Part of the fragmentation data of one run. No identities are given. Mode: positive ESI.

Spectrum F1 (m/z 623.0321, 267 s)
strong (>30%): 477.985 540.004 558.015 623.032
medium (5-30%): 331.944 393.963 413.970 415.965 455.984 475.990

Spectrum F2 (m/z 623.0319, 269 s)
strong (>30%): 477.986 540.003 558.015 623.032
medium (5-30%): 331.944 393.963 413.971 415.966 455.983 475.990

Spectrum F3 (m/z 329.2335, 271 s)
strong (>30%): 133.035 214.199
medium (5-30%): 73.990 87.023 88.008 95.055 109.072 116.007 123.090 312.206

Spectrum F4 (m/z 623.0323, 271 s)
strong (>30%): 477.985 540.004 558.016 623.032
medium (5-30%): 331.944 393.964 413.971 415.967 455.983 475.989

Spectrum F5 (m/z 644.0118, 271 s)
strong (>30%): 298.225 437.186 644.012
medium (5-30%): 133.037 229.089 312.206 313.212 329.230 367.182 438.195

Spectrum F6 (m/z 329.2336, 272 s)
strong (>30%): 87.023 133.035 214.199
medium (5-30%): 73.989 81.037 88.007 95.055 109.072 116.007 123.090

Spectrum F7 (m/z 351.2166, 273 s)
strong (>30%): 155.019 351.216
medium (5-30%): 137.991 188.997 323.188 334.188 341.201 342.206
weak (<5%): 303.048 324.196

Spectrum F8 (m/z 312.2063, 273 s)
strong (>30%): 214.199
medium (5-30%): 81.037 83.052 88.009 93.039 95.054 97.071 98.978 109.073 123.090

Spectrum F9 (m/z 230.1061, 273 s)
strong (>30%): 109.962 124.975 127.975 130.976 142.988 145.005 170.986 188.998 207.010
medium (5-30%): 145.988

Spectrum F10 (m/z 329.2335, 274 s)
strong (>30%): 87.023 133.035 214.199
medium (5-30%): 73.990 88.008 95.055 97.071 109.073 116.006 123.090

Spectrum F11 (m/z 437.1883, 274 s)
strong (>30%): 437.188
medium (5-30%): 397.173
weak (<5%): 303.109 323.189 398.176 399.178 415.187 416.190

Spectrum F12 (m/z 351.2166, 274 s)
strong (>30%): 155.020 351.216
medium (5-30%): 137.991 156.022 324.195 334.190 341.202
weak (<5%): 170.985 323.185 342.208

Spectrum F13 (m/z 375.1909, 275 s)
strong (>30%): 343.163 358.187 375.191
medium (5-30%): 179.031 211.061 302.121 319.126 344.166 359.191 360.188

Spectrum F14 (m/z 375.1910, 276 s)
strong (>30%): 343.163 358.187 375.191
medium (5-30%): 179.031 211.061 302.122 319.125 344.167 359.191 360.187

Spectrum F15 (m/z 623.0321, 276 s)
strong (>30%): 477.984 540.004 623.032
medium (5-30%): 331.944 393.964 413.970 415.966 455.984 475.988 558.016

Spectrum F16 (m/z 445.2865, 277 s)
strong (>30%): 186.129
medium (5-30%): 72.046 187.133 214.125
weak (<5%): 86.064 314.188

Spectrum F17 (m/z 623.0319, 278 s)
strong (>30%): 477.985 540.004 558.015 623.032
medium (5-30%): 331.944 393.963 413.971 415.966 455.981 475.990

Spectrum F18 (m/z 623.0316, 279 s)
strong (>30%): 477.985 540.004 558.015 623.032
medium (5-30%): 331.943 393.964 413.971 415.966 455.982 475.989

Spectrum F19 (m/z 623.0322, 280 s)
strong (>30%): 477.985 540.004 558.015 623.031
medium (5-30%): 331.943 393.963 413.970 415.967 455.982 475.990

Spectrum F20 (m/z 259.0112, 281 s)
strong (>30%): 130.975 148.989
medium (5-30%): 98.946 112.964 167.001 184.966 223.040
weak (<5%): 135.996 166.955 202.981

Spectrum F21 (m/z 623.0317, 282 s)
strong (>30%): 477.986 540.004 558.014 623.032
medium (5-30%): 331.943 393.963 413.970 415.965 455.983 475.991

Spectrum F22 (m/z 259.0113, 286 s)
strong (>30%): 130.976 148.988
medium (5-30%): 112.962 166.958 167.002 184.965
weak (<5%): 82.947 98.944 155.037

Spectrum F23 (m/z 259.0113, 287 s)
strong (>30%): 130.976 148.988 167.001
medium (5-30%): 74.896 98.945 112.963 131.979 166.955 184.975 186.964

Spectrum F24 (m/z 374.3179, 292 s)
strong (>30%): 255.218 256.222
medium (5-30%): 113.032 130.976 148.987 166.998 223.032
weak (<5%): 176.987

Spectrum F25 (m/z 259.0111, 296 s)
strong (>30%): 130.976 148.988 167.001
medium (5-30%): 98.946 112.964 166.957 223.032

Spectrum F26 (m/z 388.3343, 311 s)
strong (>30%): 132.076 283.251
medium (5-30%): 114.061 133.080 150.090 284.254 388.333
weak (<5%): 88.046 130.980 167.000

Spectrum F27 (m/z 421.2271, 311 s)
strong (>30%): 130.976 146.958 148.989 221.038 321.132 419.178 421.226
medium (5-30%): 167.001 203.028 322.135

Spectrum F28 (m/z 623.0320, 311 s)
strong (>30%): 477.986 540.004 558.016 623.032
medium (5-30%): 331.943 393.963 413.971 415.966 455.982 475.990

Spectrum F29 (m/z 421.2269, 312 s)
strong (>30%): 130.975 146.958 148.989 221.035 321.133 421.225
medium (5-30%): 112.962 167.001 203.026 419.177

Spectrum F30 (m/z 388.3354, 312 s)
strong (>30%): 132.076 283.251
medium (5-30%): 114.062 133.082 148.988 150.089 284.252 388.333
weak (<5%): 88.042 176.984

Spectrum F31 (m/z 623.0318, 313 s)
strong (>30%): 477.985 540.004 558.016 623.032
medium (5-30%): 331.945 393.963 413.971 415.967 455.982 475.991

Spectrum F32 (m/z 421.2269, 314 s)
strong (>30%): 130.975 146.957 148.988 321.133 421.224
medium (5-30%): 167.003 203.025 221.037 322.138 419.178

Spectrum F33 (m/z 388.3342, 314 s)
strong (>30%): 132.077 283.251
medium (5-30%): 114.067 133.079 150.090 284.253 388.334
weak (<5%): 225.026

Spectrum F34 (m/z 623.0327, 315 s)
strong (>30%): 477.985 540.004 558.016 623.032
medium (5-30%): 393.964 413.971 415.967 455.982 475.990 541.005

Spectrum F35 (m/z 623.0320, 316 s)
strong (>30%): 477.985 540.005 558.014 623.032
medium (5-30%): 331.943 393.965 413.970 415.968 455.983 475.990

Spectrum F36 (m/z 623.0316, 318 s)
strong (>30%): 477.986 540.004 558.016 623.031
medium (5-30%): 331.943 393.963 413.971 415.966 455.983 475.989

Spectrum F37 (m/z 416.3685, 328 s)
strong (>30%): 297.267
medium (5-30%): 119.059 283.252 284.257 298.268 416.366
weak (<5%): 172.932 190.938

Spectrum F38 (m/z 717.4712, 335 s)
strong (>30%): 194.983
medium (5-30%): 176.019 247.058 311.285 504.262 523.466 717.474
weak (<5%): 475.240 524.481 628.245

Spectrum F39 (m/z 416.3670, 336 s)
strong (>30%): 132.076 311.284
medium (5-30%): 114.064 119.057 133.079 150.088 283.249 312.286 416.367
weak (<5%): 88.042

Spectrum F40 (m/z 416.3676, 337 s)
strong (>30%): 132.076 311.283
medium (5-30%): 114.064 133.078 150.088 312.287 416.367
weak (<5%): 70.030 88.044 119.060

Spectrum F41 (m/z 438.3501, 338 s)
strong (>30%): 132.076 438.350
medium (5-30%): 133.078 395.157
weak (<5%): 228.971 283.254 376.252

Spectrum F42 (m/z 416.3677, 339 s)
strong (>30%): 132.076 311.283
medium (5-30%): 114.063 119.058 312.287 416.369
weak (<5%): 72.996 150.086 246.972

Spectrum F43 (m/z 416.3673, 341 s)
strong (>30%): 132.076 311.282 312.286
medium (5-30%): 88.044 114.064 133.080 416.367
weak (<5%): 95.056 150.088 307.101

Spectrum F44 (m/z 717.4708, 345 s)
strong (>30%): 194.984
medium (5-30%): 523.472 524.475 717.471
weak (<5%): 195.990 201.107 247.058 433.132 525.480 545.453

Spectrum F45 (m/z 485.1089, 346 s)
strong (>30%): 485.110
medium (5-30%): 89.029

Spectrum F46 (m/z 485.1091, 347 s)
strong (>30%): 485.107

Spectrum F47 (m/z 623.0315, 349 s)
strong (>30%): 477.986 540.005 558.015 623.032
medium (5-30%): 331.944 393.963 413.971 415.966 455.983 475.990

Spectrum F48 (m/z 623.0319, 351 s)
strong (>30%): 477.986 540.004 558.015 623.031
medium (5-30%): 393.965 413.970 415.966 455.983 475.990 541.008

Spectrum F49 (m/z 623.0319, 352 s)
strong (>30%): 477.985 540.004 558.016 623.032
medium (5-30%): 331.944 393.964 413.970 415.966 455.983 475.990

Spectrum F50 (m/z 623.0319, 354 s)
strong (>30%): 477.985 540.004 558.016 623.032
medium (5-30%): 331.944 393.965 413.970 415.967 455.983 475.989

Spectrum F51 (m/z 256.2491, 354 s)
strong (>30%): 256.249
medium (5-30%): 88.044 102.062
weak (<5%): 81.038 97.036 116.080 144.111 158.134 183.033 200.180

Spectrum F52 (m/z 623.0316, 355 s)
strong (>30%): 477.985 540.004 558.014 623.032
medium (5-30%): 331.945 393.963 413.970 415.967 455.982 475.990

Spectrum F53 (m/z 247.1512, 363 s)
strong (>30%): 124.060
medium (5-30%): 107.032 120.055 125.064 148.064 154.052 165.093
weak (<5%): 98.029 108.034

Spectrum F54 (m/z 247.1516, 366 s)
strong (>30%): 124.060 148.063
medium (5-30%): 98.031 104.027 107.032 120.053 154.051 165.092
weak (<5%): 125.067

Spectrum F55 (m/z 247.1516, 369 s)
strong (>30%): 124.060 148.064
medium (5-30%): 70.031 83.028 107.031 120.053 165.092 189.096
weak (<5%): 153.040 154.052

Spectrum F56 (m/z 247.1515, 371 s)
strong (>30%): 124.061
medium (5-30%): 107.030 120.053 125.063 148.065 154.049 165.090
weak (<5%): 149.065 189.095 245.113

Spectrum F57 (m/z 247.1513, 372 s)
strong (>30%): 124.060
medium (5-30%): 83.031 107.030 120.053 148.064 154.048 165.092 174.108
weak (<5%): 172.088

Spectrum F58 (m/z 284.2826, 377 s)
strong (>30%): 284.282
medium (5-30%): 88.043 102.062 116.079
weak (<5%): 95.054 97.071 158.135 282.209

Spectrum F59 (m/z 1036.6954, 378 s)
strong (>30%): 342.194 455.283 685.450 686.455 699.467 1036.697
medium (5-30%): 227.159 568.369 582.414 923.617

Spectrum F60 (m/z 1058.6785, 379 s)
strong (>30%): 1058.678
weak (<5%): 707.430

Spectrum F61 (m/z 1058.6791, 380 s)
strong (>30%): 1058.678
weak (<5%): 707.443

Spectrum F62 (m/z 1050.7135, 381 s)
strong (>30%): 455.285 699.468 700.472 1050.712
medium (5-30%): 227.159 342.191 352.241 483.339 596.423 709.515

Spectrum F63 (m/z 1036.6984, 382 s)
strong (>30%): 342.194 455.282 685.451 1036.697
medium (5-30%): 227.159 352.239 483.338 582.411 596.429 686.453

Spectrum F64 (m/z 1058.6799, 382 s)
strong (>30%): 1058.679
weak (<5%): 381.291 767.474

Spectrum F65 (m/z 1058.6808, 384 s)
strong (>30%): 1058.679
weak (<5%): 381.298

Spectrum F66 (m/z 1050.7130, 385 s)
strong (>30%): 342.194 455.283 596.427 699.466 700.470 1050.713
medium (5-30%): 227.159 352.239 465.329 483.340

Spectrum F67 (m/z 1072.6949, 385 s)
strong (>30%): 1072.695

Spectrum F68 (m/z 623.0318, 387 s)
strong (>30%): 477.986 540.004 623.031
medium (5-30%): 331.943 393.963 413.972 415.967 455.983 475.989 558.016

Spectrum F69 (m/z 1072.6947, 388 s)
strong (>30%): 1072.695

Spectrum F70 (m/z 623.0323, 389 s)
strong (>30%): 477.986 540.003 558.016 623.031
medium (5-30%): 393.964 413.970 415.967 455.983 475.989 541.007

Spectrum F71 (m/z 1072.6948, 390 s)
strong (>30%): 1072.695
weak (<5%): 721.446

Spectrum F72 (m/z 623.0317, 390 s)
strong (>30%): 477.985 540.004 623.032
medium (5-30%): 331.943 393.964 413.971 415.966 455.984 475.990 558.015

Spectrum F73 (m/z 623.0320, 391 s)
strong (>30%): 477.986 540.004 558.014 623.032
medium (5-30%): 331.944 393.964 413.970 415.965 455.983 475.989

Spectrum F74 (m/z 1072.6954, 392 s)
strong (>30%): 1072.694
weak (<5%): 355.059 574.718 708.443

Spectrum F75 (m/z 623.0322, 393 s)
strong (>30%): 477.986 540.003 558.015 623.032
medium (5-30%): 331.944 393.963 413.971 415.966 455.981 475.991

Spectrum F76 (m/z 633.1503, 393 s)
strong (>30%): 633.149
weak (<5%): 223.046 225.029 282.036 284.997 300.049 355.060 356.064 357.060 358.062

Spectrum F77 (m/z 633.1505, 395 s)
strong (>30%): 633.151
medium (5-30%): 357.060
weak (<5%): 167.034 223.047 225.028 225.047 284.997 301.046 355.060 356.062

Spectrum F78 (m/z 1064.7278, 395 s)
strong (>30%): 342.194 455.282 699.466 700.469 1064.729
medium (5-30%): 227.159 497.355 568.367 610.442 951.643

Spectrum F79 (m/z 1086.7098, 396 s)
strong (>30%): 1086.709
weak (<5%): 1086.584

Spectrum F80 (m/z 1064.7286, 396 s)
strong (>30%): 342.192 455.282 497.356 610.442 699.467 700.470 1064.729
medium (5-30%): 227.158 366.255 479.344

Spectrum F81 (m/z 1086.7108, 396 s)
strong (>30%): 1086.710
weak (<5%): 721.448

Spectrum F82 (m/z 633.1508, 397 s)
strong (>30%): 633.149
medium (5-30%): 301.048 334.229 357.064
weak (<5%): 361.020 631.575

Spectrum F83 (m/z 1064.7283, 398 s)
strong (>30%): 227.159 342.193 455.282 610.444 699.467 700.468 1064.729
medium (5-30%): 497.355 568.368 685.451

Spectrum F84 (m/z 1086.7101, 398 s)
strong (>30%): 1086.711

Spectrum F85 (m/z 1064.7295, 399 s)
strong (>30%): 227.159 342.194 455.283 685.451 699.466 1064.729
medium (5-30%): 497.355 610.444 700.470 951.643

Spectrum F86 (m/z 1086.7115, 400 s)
strong (>30%): 1086.710

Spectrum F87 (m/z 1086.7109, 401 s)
strong (>30%): 1086.710
weak (<5%): 721.450

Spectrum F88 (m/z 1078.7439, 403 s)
strong (>30%): 455.281 699.466 700.469 1078.743
medium (5-30%): 227.159 342.194 380.272 398.284 511.373 624.457

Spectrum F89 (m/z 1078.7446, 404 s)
strong (>30%): 342.193 455.281 699.466 700.469 1078.743
medium (5-30%): 227.159 380.272 511.372 568.369 624.457

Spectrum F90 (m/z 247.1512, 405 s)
strong (>30%): 124.061
medium (5-30%): 120.054 125.063 148.062 165.092
weak (<5%): 83.026 103.024 107.029 154.050 206.123

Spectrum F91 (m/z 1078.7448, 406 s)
strong (>30%): 342.193 455.283 624.459 699.467 700.469 1078.744
medium (5-30%): 227.159 380.272 493.361 511.372

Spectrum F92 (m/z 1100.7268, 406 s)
strong (>30%): 1100.726

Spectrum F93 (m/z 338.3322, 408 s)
strong (>30%): 83.053 95.055 97.071 100.046 107.058 121.074 135.092 149.108 321.303 338.333

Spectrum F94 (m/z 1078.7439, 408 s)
strong (>30%): 455.282 699.467 700.469 1078.742
medium (5-30%): 227.160 342.193 380.273 511.372 568.368 624.459

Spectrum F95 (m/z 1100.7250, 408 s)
strong (>30%): 1100.725

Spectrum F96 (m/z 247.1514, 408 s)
strong (>30%): 124.060
medium (5-30%): 83.027 107.032 120.055 125.062 148.063 154.051
weak (<5%): 165.092

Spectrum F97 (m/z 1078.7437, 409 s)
strong (>30%): 455.283 624.459 699.466 700.465 1078.741
medium (5-30%): 227.160 342.193 380.270 511.370 568.369

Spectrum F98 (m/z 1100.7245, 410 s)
strong (>30%): 1100.724
weak (<5%): 740.458

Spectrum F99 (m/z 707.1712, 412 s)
strong (>30%): 707.172
medium (5-30%): 537.488
weak (<5%): 223.048 299.050 301.044 355.060 357.058 358.057 359.022 361.023

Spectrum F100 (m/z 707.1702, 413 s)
strong (>30%): 707.170
weak (<5%): 149.022 223.047 299.049 301.050 355.062 356.061 357.058 361.017 537.485

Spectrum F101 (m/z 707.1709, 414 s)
strong (>30%): 707.169
weak (<5%): 223.047 225.027 286.996 355.067 356.064 357.058 361.016 431.081 537.486

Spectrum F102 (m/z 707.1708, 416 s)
strong (>30%): 707.170
medium (5-30%): 357.059 537.485
weak (<5%): 225.035 299.047 301.048 355.062 356.064 359.022 523.466

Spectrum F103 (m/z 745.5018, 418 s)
strong (>30%): 194.983
medium (5-30%): 195.987 551.501 552.503 603.534 745.500
weak (<5%): 85.069 573.477 664.047 743.002

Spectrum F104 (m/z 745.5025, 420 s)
strong (>30%): 194.983
medium (5-30%): 551.504 552.506 745.504
weak (<5%): 95.055 184.871 195.986 196.987 573.489 603.541

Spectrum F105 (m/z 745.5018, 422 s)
strong (>30%): 194.984
medium (5-30%): 551.503 552.509 745.503
weak (<5%): 176.970 195.986 553.518 573.486 603.533 686.436

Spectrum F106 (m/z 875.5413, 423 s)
strong (>30%): 875.540
medium (5-30%): 873.558
weak (<5%): 551.323 631.323 646.352 739.451 789.473 803.486

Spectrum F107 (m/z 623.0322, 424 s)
strong (>30%): 477.985 540.004 558.015 623.032
medium (5-30%): 331.945 393.964 413.969 415.967 455.983 475.991

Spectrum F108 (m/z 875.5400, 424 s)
strong (>30%): 875.539
weak (<5%): 579.532 789.466 803.485 804.489 873.554

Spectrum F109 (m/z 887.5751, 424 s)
strong (>30%): 887.575
medium (5-30%): 645.345
weak (<5%): 194.985 299.248 300.248 347.089 524.465 646.352 647.341 717.475

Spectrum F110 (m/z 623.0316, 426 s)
strong (>30%): 477.985 540.004 558.015 623.032
medium (5-30%): 331.944 393.964 413.970 415.967 455.983 475.990

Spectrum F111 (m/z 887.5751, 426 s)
strong (>30%): 887.575
medium (5-30%): 645.346
weak (<5%): 194.984 299.244 300.250 524.474 646.352 647.359

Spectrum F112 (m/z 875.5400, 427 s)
strong (>30%): 875.539
weak (<5%): 299.247 803.480 872.170 873.552

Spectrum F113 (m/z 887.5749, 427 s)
strong (>30%): 887.574
medium (5-30%): 645.347
weak (<5%): 194.982 299.247 300.250 523.467 524.469 646.351 647.356

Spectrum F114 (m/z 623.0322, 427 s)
strong (>30%): 477.985 540.004 558.015 623.032
medium (5-30%): 331.943 393.964 413.971 415.966 455.981 475.990

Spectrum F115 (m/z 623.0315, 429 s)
strong (>30%): 477.984 540.003 558.015 623.031
medium (5-30%): 331.943 393.963 413.970 415.967 455.982 475.989

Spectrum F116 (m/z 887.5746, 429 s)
strong (>30%): 887.575
medium (5-30%): 645.343
weak (<5%): 194.983 299.249 300.248 523.464 524.480 646.348 647.352 717.464

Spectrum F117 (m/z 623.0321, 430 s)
strong (>30%): 477.987 540.004 558.015 623.032
medium (5-30%): 331.943 393.964 413.970 415.967 455.982 475.991

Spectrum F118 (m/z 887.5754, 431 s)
strong (>30%): 887.576
medium (5-30%): 645.346
weak (<5%): 194.982 299.245 300.249 347.085 524.473 646.351 647.352 717.470

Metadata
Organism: Staphylococcus sp.
Mass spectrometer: impact HD
Extract: SPE HLB, 100% MeOH elution
Material: culture extract of skin isolate
Setting: human skin isolate
Medium: TSB
Study: Human Skin Microbiome Isolates
